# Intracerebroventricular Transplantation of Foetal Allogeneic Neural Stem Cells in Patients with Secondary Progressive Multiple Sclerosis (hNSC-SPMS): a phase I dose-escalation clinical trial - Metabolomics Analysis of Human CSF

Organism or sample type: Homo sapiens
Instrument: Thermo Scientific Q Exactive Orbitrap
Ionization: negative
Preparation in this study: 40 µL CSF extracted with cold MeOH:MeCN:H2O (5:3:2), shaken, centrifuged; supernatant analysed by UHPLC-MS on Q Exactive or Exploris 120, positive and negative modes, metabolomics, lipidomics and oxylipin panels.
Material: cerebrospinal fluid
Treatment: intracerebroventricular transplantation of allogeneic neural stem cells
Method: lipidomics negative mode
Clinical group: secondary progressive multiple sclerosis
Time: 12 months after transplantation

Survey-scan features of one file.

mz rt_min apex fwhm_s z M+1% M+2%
646.1321 3.44 1.1e4 18 - - -
203.0593 3.44 1.1e4 20 - - -
147.0554 3.44 1.0e4 20 - - -
184.1338 3.44 1.0e4 7 - - -
868.6083 3.45 1.9e4 8 1 69 -
821.5676 3.45 1.9e4 8 1 51 -
669.1210 3.45 1.1e4 6 - - -
159.1018 3.45 9.8e3 5 - - -
148.0507 3.45 9.5e3 12 - - -
237.0651 3.45 9.5e3 9 - - -
251.1403 3.45 9.4e3 5 - - -
474.3883 3.46 5.9e4 20 - - -
844.6087 3.46 4.2e4 4 1 54 -
381.3743 3.46 3.0e4 8 1 34 -
830.5932 3.46 1.9e4 6 1 54 -
647.1084 3.46 1.2e4 11 - - -
225.1858 3.46 1.2e4 15 - - -
597.1001 3.46 1.2e4 11 - - -
134.8936 3.46 1.1e4 30 - - -
127.0001 3.46 8.8e3 8 - - -
187.1083 3.46 1.1e4 24 - - -
509.3624 3.47 5.3e4 17 - - -
152.0820 3.47 1.2e4 28 - - -
240.1608 3.47 1.1e4 5 - - -
267.1358 3.47 9.7e3 7 - - -
511.3588 3.48 2.2e4 11 1 42 -
593.3738 3.49 3.2e4 17 - - -
510.3647 3.49 2.2e4 15 - - -
649.1075 3.49 1.2e4 6 - - -
350.9733 3.49 1.1e4 11 - - -
162.0189 3.49 7.7e3 5 - - -
395.3898 3.50 2.1e4 9 - - -
241.1560 3.50 1.6e4 34 - - -
143.0816 3.50 9.6e3 8 - - -
579.3580 3.51 1.6e4 16 - - -
655.5530 3.51 1.5e4 3 - - -
469.4057 3.51 1.1e4 3 - - -
223.1202 3.51 1.1e4 6 - - -
204.1238 3.51 9.9e3 10 - - -
226.1197 3.51 8.7e3 6 - - -
155.0705 3.51 8.1e3 6 - - -
132.0444 3.51 7.5e3 2 - - -
205.9616 3.52 1.2e4 32 - - -
257.1761 3.52 9.3e3 20 - - -
227.1288 3.52 8.7e3 7 - - -
376.2971 3.52 7.7e3 4 - - -
144.1020 3.52 7.5e3 2 - - -
174.0013 3.52 1.5e4 65 - - -
178.9424 3.52 1.1e4 31 - - -
182.0929 3.52 1.0e4 15 - - -
520.1049 3.52 8.1e3 4 - - -
215.0929 3.52 7.7e3 3 - - -
594.3759 3.53 1.5e4 21 - - -
181.9522 3.53 1.2e4 28 - - -
231.1433 3.53 1.0e4 6 - - -
240.1608 3.54 9.8e3 13 - - -
187.1334 3.54 9.5e3 27 - - -
547.4228 3.54 2.8e4 24 - - -
337.2367 3.54 1.8e4 37 - - -
267.1356 3.54 8.9e3 9 - - -
278.1882 3.54 8.9e3 6 - - -
159.1018 3.54 7.9e3 4 - - -
212.9477 3.56 1.0e4 16 - - -
196.1087 3.56 9.5e3 7 - - -
669.1214 3.56 7.9e3 6 - - -
169.0863 3.57 1.1e4 76 - - -
548.4252 3.57 1.1e4 13 - - -
243.1352 3.57 1.1e4 10 - - -
202.1445 3.57 9.1e3 3 - - -
189.1029 3.57 8.2e3 4 - - -
201.0979 3.57 8.1e3 6 - - -
250.1563 3.57 1.6e4 65 - - -
175.9681 3.57 1.4e4 16 - - -
200.1288 3.57 1.3e4 67 - - -
160.0971 3.57 1.1e4 41 - - -
142.0499 3.57 8.5e3 11 - - -
207.0877 3.57 7.7e3 5 - - -
683.5840 3.58 1.1e4 5 - - -
142.0864 3.58 1.1e4 18 - - -
730.1787 3.58 1.0e4 4 - - -
761.3917 3.58 8.8e3 3 - - -
231.0905 3.58 8.0e3 6 - - -
229.1444 3.59 1.1e4 16 - - -
143.0816 3.59 9.9e3 24 - - -
468.2895 3.59 9.5e3 4 - - -
423.4214 3.59 8.0e3 2 - - -
286.2031 3.60 1.0e4 3 - - -
199.0459 3.60 8.3e3 6 - - -
165.9392 3.60 7.7e3 8 - - -
301.0240 3.60 1.0e4 8 - - -
179.0562 3.60 8.0e3 3 - - -
238.1450 3.60 7.7e3 5 - - -
261.1459 3.61 1.6e4 69 - - -
779.5179 3.61 1.5e4 10 - - -
284.1705 3.61 9.0e3 3 - - -
240.1242 3.61 8.4e3 4 - - -
209.0930 3.62 1.3e4 64 - - -
397.2450 3.62 1.1e4 25 - - -
288.9956 3.62 1.3e4 9 - - -
497.1681 3.62 8.0e3 7 - - -
